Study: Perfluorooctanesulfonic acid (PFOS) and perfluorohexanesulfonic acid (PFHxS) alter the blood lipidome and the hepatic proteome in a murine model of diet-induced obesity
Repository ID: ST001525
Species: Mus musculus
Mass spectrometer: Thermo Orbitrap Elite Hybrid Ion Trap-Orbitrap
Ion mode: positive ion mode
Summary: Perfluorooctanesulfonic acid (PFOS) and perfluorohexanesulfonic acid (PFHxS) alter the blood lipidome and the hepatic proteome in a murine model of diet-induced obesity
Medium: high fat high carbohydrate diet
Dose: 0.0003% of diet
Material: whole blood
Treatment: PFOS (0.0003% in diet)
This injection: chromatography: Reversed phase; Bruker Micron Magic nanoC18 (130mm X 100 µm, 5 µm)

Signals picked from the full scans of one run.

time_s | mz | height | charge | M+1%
2302 | 779.468 | 2.5e3 | - | -
2302 | 512.654 | 2.3e3 | - | -
2302 | 681.397 | 2.3e3 | - | -
2302 | 812.473 | 2.2e3 | 2 | 83
2302 | 415.254 | 2.0e3 | - | -
2302 | 522.118 | 1.5e3 | - | -
2305 | 592.373 | 1.1e4 | 2 | 52
2305 | 702.407 | 6.3e3 | 2 | 71
2305 | 455.120 | 5.8e3 | - | -
2305 | 382.272 | 3.5e3 | - | -
2305 | 365.266 | 2.5e3 | - | -
2305 | 497.979 | 2.4e3 | 3 | 66
2305 | 766.537 | 1.6e3 | - | -
2305 | 638.307 | 1.5e3 | - | -
2308 | 372.243 | 7.7e3 | 1 | 26
2308 | 397.078 | 3.7e3 | - | -
2308 | 1046.601 | 2.9e3 | - | -
2308 | 493.048 | 2.1e3 | - | -
2308 | 472.078 | 2.0e3 | - | -
2311 | 681.428 | 7.0e3 | - | -
2311 | 680.394 | 6.2e3 | 2 | 81
2311 | 447.099 | 6.0e3 | 1 | 29
2311 | 658.882 | 3.9e3 | - | -
2311 | 622.899 | 3.8e3 | - | -
2311 | 790.459 | 3.3e3 | - | -
2311 | 681.929 | 2.6e3 | - | -
2311 | 548.848 | 1.6e3 | - | -
2311 | 451.258 | 1.4e3 | - | -
2313 | 658.412 | 2.6e4 | 1 | 26
2313 | 614.887 | 9.9e3 | 2 | 40
2313 | 677.394 | 8.8e3 | - | -
2313 | 699.929 | 6.7e3 | - | -
2313 | 666.925 | 6.3e3 | - | -
2313 | 724.420 | 5.6e3 | 2 | 75
2313 | 655.882 | 5.3e3 | - | -
2313 | 746.433 | 4.6e3 | - | -
2313 | 691.416 | 4.5e3 | - | -
2313 | 1089.624 | 4.5e3 | 1 | 54
2313 | 669.403 | 4.3e3 | 2 | 80
2313 | 645.414 | 3.7e3 | - | -
2313 | 593.376 | 2.9e3 | - | -
2313 | 785.504 | 2.8e3 | - | -
2313 | 611.856 | 2.8e3 | - | -
2313 | 747.968 | 2.4e3 | - | -
2313 | 722.946 | 2.4e3 | - | -
2313 | 592.342 | 2.2e3 | - | -
2313 | 603.363 | 2.2e3 | - | -
2313 | 634.371 | 2.0e3 | - | -
2313 | 589.342 | 1.8e3 | - | -
2313 | 759.571 | 1.7e3 | - | -
2317 | 734.568 | 3.2e4 | 1 | 46
2317 | 753.611 | 6.4e3 | - | -
2317 | 1045.598 | 5.3e3 | - | -
2317 | 1001.572 | 5.2e3 | 1 | 49
2317 | 957.545 | 5.1e3 | 1 | 50
2317 | 913.519 | 4.2e3 | 1 | 47
2317 | 614.355 | 3.2e3 | 2 | 92
2317 | 636.869 | 3.0e3 | - | -
2317 | 409.293 | 2.8e3 | - | -
2317 | 357.260 | 2.0e3 | - | -
2317 | 710.166 | 1.9e3 | - | -
2317 | 456.120 | 1.4e3 | - | -
2321 | 397.042 | 6.5e3 | - | -
2321 | 637.304 | 4.8e3 | - | -
2321 | 419.995 | 4.3e3 | - | -
2321 | 825.467 | 2.0e3 | - | -
2321 | 443.334 | 1.5e3 | - | -
2324 | 476.003 | 2.1e4 | - | -
2324 | 761.587 | 1.8e4 | - | -
2324 | 760.199 | 9.5e3 | - | -
2324 | 471.078 | 9.0e3 | - | -
2324 | 786.599 | 7.4e3 | - | -
2324 | 765.155 | 7.1e3 | - | -
2324 | 810.599 | 5.2e3 | 1 | 51
2324 | 758.568 | 4.0e3 | - | -
2324 | 623.502 | 3.9e3 | 1 | 54
2324 | 629.549 | 3.4e3 | - | -
2324 | 547.058 | 3.4e3 | - | -
2324 | 478.000 | 3.4e3 | - | -
2324 | 790.536 | 3.3e3 | - | -
2324 | 706.536 | 3.0e3 | - | -
2324 | 732.552 | 2.8e3 | - | -
2324 | 649.517 | 2.8e3 | - | -
2324 | 639.088 | 2.4e3 | - | -
2324 | 788.616 | 2.4e3 | - | -
2324 | 704.209 | 2.2e3 | - | -
2324 | 664.417 | 2.1e3 | - | -
2324 | 627.533 | 2.0e3 | - | -
2324 | 812.616 | 2.0e3 | - | -
2324 | 808.584 | 1.9e3 | - | -
2324 | 564.125 | 1.6e3 | - | -
2324 | 853.247 | 1.6e3 | - | -
2326 | 776.230 | 3.7e3 | - | -
2326 | 703.212 | 2.6e3 | - | -
2326 | 778.228 | 1.7e3 | - | -
2326 | 547.094 | 1.6e3 | - | -
2326 | 393.298 | 1.2e3 | - | -
2328 | 402.020 | 1.4e3 | - | -
2330 | 470.081 | 1.4e4 | - | -
2330 | 477.000 | 1.2e4 | - | -
2330 | 563.089 | 7.4e3 | - | -
2330 | 708.168 | 6.0e3 | - | -
2330 | 850.249 | 5.7e3 | 1 | 79
2330 | 551.018 | 5.6e3 | - | -
2330 | 766.155 | 4.4e3 | 1 | 76
2330 | 577.125 | 4.1e3 | - | -
2330 | 608.987 | 3.0e3 | - | -
2330 | 625.037 | 2.5e3 | - | -
2330 | 791.539 | 2.1e3 | - | -
2330 | 835.219 | 1.3e3 | - | -
2330 | 923.553 | 1.3e3 | - | -
2330 | 752.483 | 1.3e3 | - | -
2330 | 478.997 | 1.2e3 | - | -
2333 | 549.021 | 2.2e4 | - | -
2333 | 761.200 | 6.2e3 | 1 | 70
2333 | 494.324 | 3.6e3 | - | -
2333 | 782.187 | 3.1e3 | - | -
2333 | 393.309 | 2.5e3 | - | -
2333 | 777.231 | 2.4e3 | - | -
2333 | 476.313 | 2.0e3 | - | -
2333 | 545.115 | 1.4e3 | - | -
2333 | 565.087 | 1.3e3 | - | -
2333 | 548.058 | 1.2e3 | - | -
2334 | 473.075 | 3.4e3 | - | -
2336 | 502.291 | 3.0e3 | - | -
2336 | 834.218 | 1.7e3 | - | -
2336 | 783.165 | 1.4e3 | - | -
2336 | 517.298 | 1.3e3 | - | -
2336 | 549.056 | 1.1e3 | - | -
2336 | 761.483 | 1.1e3 | - | -
2337 | 564.090 | 3.0e3 | - | -
2337 | 449.096 | 1.5e3 | - | -
2339 | 619.096 | 2.9e3 | - | -
2339 | 359.158 | 1.6e3 | - | -
2339 | 695.444 | 1.3e3 | - | -
2339 | 673.430 | 1.3e3 | - | -
2339 | 648.423 | 1.0e3 | - | -
2343 | 413.058 | 2.0e3 | - | -
2343 | 367.300 | 1.5e3 | - | -
2343 | 640.071 | 9.7e2 | - | -
2343 | 839.174 | 8.8e2 | - | -
2347 | 907.557 | 1.4e3 | - | -
2347 | 914.193 | 9.5e2 | - | -
2348 | 462.948 | 1.9e3 | - | -
2351 | 402.964 | 2.8e4 | - | -
2351 | 797.524 | 4.8e3 | 1 | 54
2351 | 757.470 | 1.8e3 | - | -
2351 | 885.577 | 1.8e3 | - | -
2351 | 752.514 | 1.7e3 | - | -
2351 | 429.318 | 1.3e3 | - | -
2351 | 381.298 | 1.1e3 | - | -
2351 | 405.961 | 1.1e3 | - | -
2353 | 421.233 | 2.7e4 | 1 | 15
2353 | 399.251 | 1.9e4 | 1 | 15
2353 | 599.115 | 1.0e4 | 1 | 34
2353 | 365.136 | 4.5e3 | - | -
2353 | 713.443 | 3.6e3 | 1 | 53
2353 | 841.550 | 3.5e3 | 1 | 44
2353 | 775.480 | 3.1e3 | - | -
2353 | 708.487 | 2.5e3 | - | -
2353 | 643.401 | 1.9e3 | - | -
2353 | 395.063 | 1.8e3 | - | -
2353 | 382.283 | 1.4e3 | - | -
2353 | 789.618 | 1.3e3 | - | -
2356 | 418.995 | 1.6e4 | - | -
2356 | 669.417 | 6.1e3 | 1 | 52
2356 | 620.435 | 4.6e3 | - | -
2356 | 664.462 | 4.6e3 | - | -
2356 | 702.212 | 4.6e3 | - | -
2356 | 753.498 | 4.4e3 | 1 | 47
2356 | 819.506 | 3.0e3 | 1 | 47
2356 | 603.409 | 2.9e3 | - | -
2356 | 709.472 | 2.9e3 | 1 | 53
2356 | 814.550 | 2.8e3 | - | -
2356 | 770.524 | 2.7e3 | - | -
2356 | 360.322 | 2.7e3 | - | -
2356 | 858.576 | 2.5e3 | - | -
2356 | 520.338 | 1.9e3 | - | -
2356 | 726.498 | 1.8e3 | - | -
2356 | 902.603 | 1.6e3 | - | -
2356 | 499.274 | 1.2e3 | - | -
2356 | 493.014 | 1.0e3 | - | -
2359 | 581.365 | 1.1e4 | 1 | 33
2359 | 625.390 | 9.8e3 | 1 | 36
2359 | 403.963 | 6.2e3 | - | -
2359 | 731.453 | 3.4e3 | 1 | 32
2359 | 445.313 | 2.9e3 | - | -
2359 | 687.427 | 2.6e3 | - | -
2359 | 665.445 | 2.2e3 | - | -
2359 | 559.382 | 2.1e3 | - | -
2359 | 863.532 | 1.7e3 | - | -
2359 | 833.514 | 1.1e3 | - | -
2359 | 403.019 | 9.0e2 | - | -
2363 | 537.338 | 1.5e4 | - | -
2363 | 401.287 | 6.9e3 | - | -
2363 | 357.259 | 2.9e3 | - | -
2363 | 402.988 | 1.4e3 | - | -
2363 | 776.484 | 1.4e3 | - | -
2363 | 625.518 | 1.1e3 | - | -
2363 | 591.357 | 1.1e3 | - | -
